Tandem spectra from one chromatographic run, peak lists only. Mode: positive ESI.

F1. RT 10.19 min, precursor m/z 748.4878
'99.083' '14'
'121.100' '17'
'132.102' '14'
'257.152' '14'
'265.254' '18'
'413.267' '14'
'492.250' '21'
'707.468' '15'
'746.691' '15'
'748.488' '100'

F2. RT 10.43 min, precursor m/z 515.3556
'153.055' '15'
'176.066' '25'
'184.894' '21'
'209.898' '17'
'269.820' '14'
'307.105' '28'
'307.164' '15'
'365.283' '14'
'513.402' '25'
'515.355' '100'

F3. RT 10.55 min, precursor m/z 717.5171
'157.126' '25'
'264.181' '25'
'562.811' '26'
'575.503' '49'
'576.517' '24'
'577.516' '100'
'578.516' '30'
'714.508' '24'
'715.503' '22'
'715.698' '23'

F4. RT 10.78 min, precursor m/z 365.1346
'92.996' '70'
'125.094' '67'
'149.133' '97'
'161.019' '91'
'183.179' '73'
'184.891' '96'
'284.038' '66'
'325.359' '82'
'349.323' '73'
'351.141' '100'

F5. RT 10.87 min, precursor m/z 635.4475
'87.042' '20'
'174.022' '23'
'316.990' '19'
'409.213' '20'
'501.439' '19'
'521.302' '20'
'633.272' '23'
'633.371' '19'
'633.434' '47'
'635.451' '100'

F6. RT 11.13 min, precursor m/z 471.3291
'116.052' '13'
'174.053' '12'
'184.975' '12'
'216.920' '11'
'285.110' '12'
'340.732' '11'
'361.168' '11'
'371.165' '13'
'390.388' '15'
'471.331' '100'

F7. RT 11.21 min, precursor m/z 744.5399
'195.006' '25'
'216.923' '18'
'271.121' '15'
'288.892' '16'
'305.175' '15'
'342.004' '16'
'539.858' '15'
'573.396' '22'
'742.511' '17'
'744.538' '100'

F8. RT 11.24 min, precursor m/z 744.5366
'166.081' '15'
'269.104' '21'
'270.112' '15'
'287.989' '16'
'447.273' '17'
'449.087' '15'
'549.150' '15'
'632.418' '22'
'742.507' '42'
'744.536' '100'

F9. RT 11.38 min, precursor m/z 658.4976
'158.963' '21'
'225.074' '21'
'266.849' '14'
'327.236' '20'
'396.986' '13'
'505.314' '15'
'544.370' '16'
'546.371' '28'
'656.484' '38'
'658.501' '100'

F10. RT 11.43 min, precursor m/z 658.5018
'216.925' '12'
'282.134' '9'
'434.242' '8'
'544.354' '13'
'546.383' '23'
'547.381' '9'
'601.444' '9'
'655.439' '8'
'656.487' '25'
'658.503' '100'

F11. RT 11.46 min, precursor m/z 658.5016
'140.072' '8'
'225.077' '13'
'227.085' '9'
'249.071' '9'
'254.890' '8'
'396.325' '8'
'459.278' '8'
'546.376' '26'
'656.493' '8'
'658.501' '100'

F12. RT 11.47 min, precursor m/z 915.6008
'206.139' '13'
'226.944' '14'
'229.144' '15'
'455.184' '14'
'556.842' '18'
'586.913' '13'
'640.973' '17'
'873.081' '16'
'903.307' '14'
'915.601' '100'

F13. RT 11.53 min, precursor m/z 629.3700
'176.065' '13'
'226.947' '15'
'249.140' '11'
'285.271' '11'
'287.997' '13'
'329.163' '13'
'375.154' '13'
'393.059' '12'
'497.262' '14'
'629.373' '100'

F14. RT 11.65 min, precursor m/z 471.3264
'144.934' '14'
'158.961' '15'
'176.063' '23'
'203.079' '12'
'300.132' '17'
'421.050' '16'
'465.034' '15'
'468.418' '12'
'469.373' '50'
'471.329' '100'

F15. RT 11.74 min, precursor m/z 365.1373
'85.104' '90'
'89.002' '75'
'183.179' '91'
'346.234' '75'
'349.307' '58'
'351.905' '51'
'363.076' '100'
'363.242' '67'

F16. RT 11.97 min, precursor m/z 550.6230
'71.969' '18'
'159.046' '17'
'174.056' '15'
'176.054' '17'
'226.953' '16'
'313.016' '15'
'346.890' '17'
'417.045' '18'
'418.337' '15'
'550.624' '100'

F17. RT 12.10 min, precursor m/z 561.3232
'80.950' '14'
'90.980' '14'
'90.993' '16'
'179.110' '15'
'226.957' '27'
'256.953' '13'
'515.344' '15'
'559.377' '100'
'559.518' '27'
'561.318' '38'

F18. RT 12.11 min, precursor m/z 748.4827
'90.977' '19'
'158.963' '19'
'189.045' '18'
'216.923' '57'
'226.953' '26'
'278.098' '19'
'330.864' '20'
'362.923' '19'
'603.554' '19'
'748.486' '100'

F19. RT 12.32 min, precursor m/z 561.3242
'168.073' '16'
'265.798' '14'
'271.130' '15'
'282.277' '16'
'290.939' '14'
'298.196' '14'
'515.317' '36'
'559.376' '100'
'559.516' '35'
'561.322' '72'

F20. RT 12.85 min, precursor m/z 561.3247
'140.039' '15'
'162.050' '12'
'321.313' '15'
'343.141' '12'
'514.077' '15'
'515.324' '21'
'549.681' '12'
'559.379' '63'
'559.522' '35'
'561.327' '100'

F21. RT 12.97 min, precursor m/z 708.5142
'439.202' '15'
'495.268' '62'
'496.274' '17'
'551.334' '76'
'552.331' '33'
'607.396' '100'
'608.398' '45'
'609.400' '13'
'663.457' '65'
'664.458' '23'

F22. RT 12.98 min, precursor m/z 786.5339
'123.091' '12'
'124.088' '100'
'125.081' '19'
'495.260' '12'
'607.389' '12'
'663.433' '12'
'664.465' '15'
'665.459' '13'
'666.471' '16'
'786.539' '20'

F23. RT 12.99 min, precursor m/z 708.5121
'495.265' '37'
'496.271' '12'
'551.329' '78'
'552.333' '33'
'553.330' '14'
'607.390' '100'
'608.394' '36'
'609.392' '12'
'663.454' '93'
'664.456' '46'

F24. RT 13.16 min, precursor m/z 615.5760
'174.050' '11'
'176.067' '17'
'226.952' '19'
'346.018' '11'
'352.795' '11'
'462.837' '11'
'613.325' '11'
'613.379' '12'
'613.425' '14'
'615.583' '100'

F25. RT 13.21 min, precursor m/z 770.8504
'89.918' '8'
'110.072' '19'
'158.964' '18'
'216.920' '10'
'226.952' '100'
'294.941' '16'
'362.926' '47'
'430.911' '32'
'431.922' '10'
'685.423' '10'

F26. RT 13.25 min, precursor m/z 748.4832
'158.965' '24'
'216.924' '37'
'226.949' '29'
'410.848' '27'
'478.838' '15'
'589.545' '16'
'603.531' '25'
'604.532' '19'
'614.828' '16'
'748.486' '100'

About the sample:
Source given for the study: Homo sapiens
Mass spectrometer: maXis
Preparation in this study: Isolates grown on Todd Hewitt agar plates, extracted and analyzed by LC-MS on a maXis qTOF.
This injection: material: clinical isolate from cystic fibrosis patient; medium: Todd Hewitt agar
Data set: CF Strains Todd Hewitt Agar
Tags: Cystic fibrosis, bacterial isolates
